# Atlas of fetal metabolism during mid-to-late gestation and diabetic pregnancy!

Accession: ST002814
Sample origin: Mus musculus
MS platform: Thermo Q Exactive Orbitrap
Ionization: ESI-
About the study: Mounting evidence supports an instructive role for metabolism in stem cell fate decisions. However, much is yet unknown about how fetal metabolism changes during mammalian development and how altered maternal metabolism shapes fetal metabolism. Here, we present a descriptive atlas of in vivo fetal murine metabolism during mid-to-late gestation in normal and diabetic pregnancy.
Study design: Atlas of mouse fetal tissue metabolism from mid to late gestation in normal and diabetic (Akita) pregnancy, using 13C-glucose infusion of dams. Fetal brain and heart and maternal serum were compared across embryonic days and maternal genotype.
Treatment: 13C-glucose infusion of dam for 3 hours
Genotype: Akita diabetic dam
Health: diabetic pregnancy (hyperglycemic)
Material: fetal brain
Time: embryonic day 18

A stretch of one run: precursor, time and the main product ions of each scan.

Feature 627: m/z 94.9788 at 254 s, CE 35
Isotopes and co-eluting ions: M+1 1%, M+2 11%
main peaks (> 10 %): m/z 76.9682 94.9787

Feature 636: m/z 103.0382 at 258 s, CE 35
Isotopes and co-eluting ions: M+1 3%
main peaks (> 10 %): m/z 59.0122 73.0277 103.0381
other peaks (≤ 10 %): m/z 57.0329 60.0074

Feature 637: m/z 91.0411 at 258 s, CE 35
main peaks (> 10 %): m/z 58.0044 59.0122 71.0122 72.9914 73.0189 74.0222 74.9891 89.0135 89.0230

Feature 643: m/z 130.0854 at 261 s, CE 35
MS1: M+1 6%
main peaks (> 10 %): m/z 130.0853
other peaks (≤ 10 %): m/z 84.0800 88.0385

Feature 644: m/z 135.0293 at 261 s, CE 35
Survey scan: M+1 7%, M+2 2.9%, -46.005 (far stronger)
main peaks (> 10 %): m/z 87.0434 92.0236 109.9402 135.0292
other peaks (≤ 10 %): m/z 71.0120 75.0069 85.0275 94.9786

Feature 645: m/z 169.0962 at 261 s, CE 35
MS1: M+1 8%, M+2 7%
main peaks (> 10 %): m/z 94.9789 125.0952 169.0962
other peaks (≤ 10 %): m/z 71.0122 79.9556 94.0162 96.0295 130.0853 142.1218

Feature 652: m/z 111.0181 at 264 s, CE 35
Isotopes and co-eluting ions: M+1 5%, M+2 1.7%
main peaks (> 10 %): m/z 111.0181
other peaks (≤ 10 %): m/z 53.9236 55.0173 56.9416 74.0699 83.0120

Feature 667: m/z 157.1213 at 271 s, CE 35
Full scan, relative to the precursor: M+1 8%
main peaks (> 10 %): m/z 59.0122 113.0589 134.0214 157.1216
other peaks (≤ 10 %): m/z 50.9649 90.9692 112.0216 113.0249 147.8229

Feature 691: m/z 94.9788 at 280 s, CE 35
main peaks (> 10 %): m/z 76.9683 94.9787

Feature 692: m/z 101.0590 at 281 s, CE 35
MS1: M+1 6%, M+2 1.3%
main peaks (> 10 %): m/z 56.9942 60.9915 101.0589
other peaks (≤ 10 %): m/z 61.9866 73.0275 99.0409

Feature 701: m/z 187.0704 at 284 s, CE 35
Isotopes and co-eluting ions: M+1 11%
main peaks (> 10 %): m/z 58.0282 125.0702 127.0494 128.0333 145.0600 169.0600 187.0706
other peaks (≤ 10 %): m/z 84.0435 101.0702 143.0705 143.0809

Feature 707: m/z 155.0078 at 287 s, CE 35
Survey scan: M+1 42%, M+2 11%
main peaks (> 10 %): m/z 111.0181 112.0217

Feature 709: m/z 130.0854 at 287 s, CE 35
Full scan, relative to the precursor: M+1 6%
main peaks (> 10 %): m/z 130.0854
other peaks (≤ 10 %): m/z 130.0411 130.1059 130.1230

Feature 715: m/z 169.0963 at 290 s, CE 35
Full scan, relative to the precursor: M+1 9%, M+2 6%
main peaks (> 10 %): m/z 94.9790 169.0962
other peaks (≤ 10 %): m/z 66.0332 71.0121 79.9555 81.9513 82.0282 125.0956 127.0484 130.0850 142.1216

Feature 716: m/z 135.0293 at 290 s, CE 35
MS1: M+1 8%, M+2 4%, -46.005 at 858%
main peaks (> 10 %): m/z 92.0236 109.9402 135.0292
other peaks (≤ 10 %): m/z 65.0127 69.0329 73.0278 75.0068 79.9556 87.0433 90.9694 94.9789

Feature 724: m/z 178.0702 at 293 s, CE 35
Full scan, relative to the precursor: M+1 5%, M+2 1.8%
main peaks (> 10 %): m/z 60.9915
other peaks (≤ 10 %): m/z 116.0698

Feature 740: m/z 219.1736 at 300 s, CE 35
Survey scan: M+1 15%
main peaks (> 10 %): m/z 219.1737
other peaks (≤ 10 %): m/z 131.0442

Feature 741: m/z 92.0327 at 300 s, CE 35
main peaks (> 10 %): m/z 92.0327
other peaks (≤ 10 %): m/z 57.9424 74.0220 75.9886 90.0171

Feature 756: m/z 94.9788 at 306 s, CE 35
main peaks (> 10 %): m/z 76.9682 94.9787

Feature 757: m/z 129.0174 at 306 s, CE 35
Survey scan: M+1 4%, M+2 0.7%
main peaks (> 10 %): m/z 57.0330 58.9922 67.0172 68.9940 85.0278
other peaks (≤ 10 %): m/z 71.0122 83.0120 99.0069 129.0172

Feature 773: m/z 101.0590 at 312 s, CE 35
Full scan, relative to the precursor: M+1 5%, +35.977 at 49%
main peaks (> 10 %): m/z 56.9942 60.9915 101.0589
other peaks (≤ 10 %): m/z 73.0278 99.0412

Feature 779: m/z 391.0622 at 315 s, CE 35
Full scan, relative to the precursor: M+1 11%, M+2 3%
main peaks (> 10 %): m/z 62.9624 199.0356
other peaks (≤ 10 %): m/z 80.9728 129.0173

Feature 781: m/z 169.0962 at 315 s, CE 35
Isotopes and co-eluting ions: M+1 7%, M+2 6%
main peaks (> 10 %): m/z 125.0957 169.0963
other peaks (≤ 10 %): m/z 63.0672 66.0331 71.0120 110.1072 110.9058 134.8454 142.1220

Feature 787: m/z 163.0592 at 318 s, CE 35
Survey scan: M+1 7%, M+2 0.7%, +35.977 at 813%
main peaks (> 10 %): m/z 71.0121 83.0121 85.0275 101.0225 113.0226 163.0592
other peaks (≤ 10 %): m/z 59.0122 73.0277 89.0226 96.9642 97.0278 131.0330

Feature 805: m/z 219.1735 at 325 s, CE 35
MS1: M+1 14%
main peaks (> 10 %): m/z 219.1737
other peaks (≤ 10 %): m/z 136.0391 144.0435

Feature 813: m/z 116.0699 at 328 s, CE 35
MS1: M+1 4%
main peaks (> 10 %): m/z 116.0699
other peaks (≤ 10 %): m/z 58.0044 59.0122 60.9915 71.0121 72.9680 72.9914 73.0277 99.9242

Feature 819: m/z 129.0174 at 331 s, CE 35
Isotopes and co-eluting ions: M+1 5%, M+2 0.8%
main peaks (> 10 %): m/z 57.0330 58.9921 67.0172 68.9940 85.0276
other peaks (≤ 10 %): m/z 55.0174 129.0182

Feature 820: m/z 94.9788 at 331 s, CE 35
main peaks (> 10 %): m/z 76.9683 94.9787

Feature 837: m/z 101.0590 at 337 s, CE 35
main peaks (> 10 %): m/z 56.9942 60.9915 101.0589
other peaks (≤ 10 %): m/z 73.0278 99.0410

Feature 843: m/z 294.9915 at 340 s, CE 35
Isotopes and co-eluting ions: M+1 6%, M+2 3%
main peaks (> 10 %): m/z 83.0119 111.0070 120.9752 129.0172 138.9856 144.9945 155.0137 188.9841 232.9915
other peaks (≤ 10 %): m/z 107.9688 166.0532 189.0008
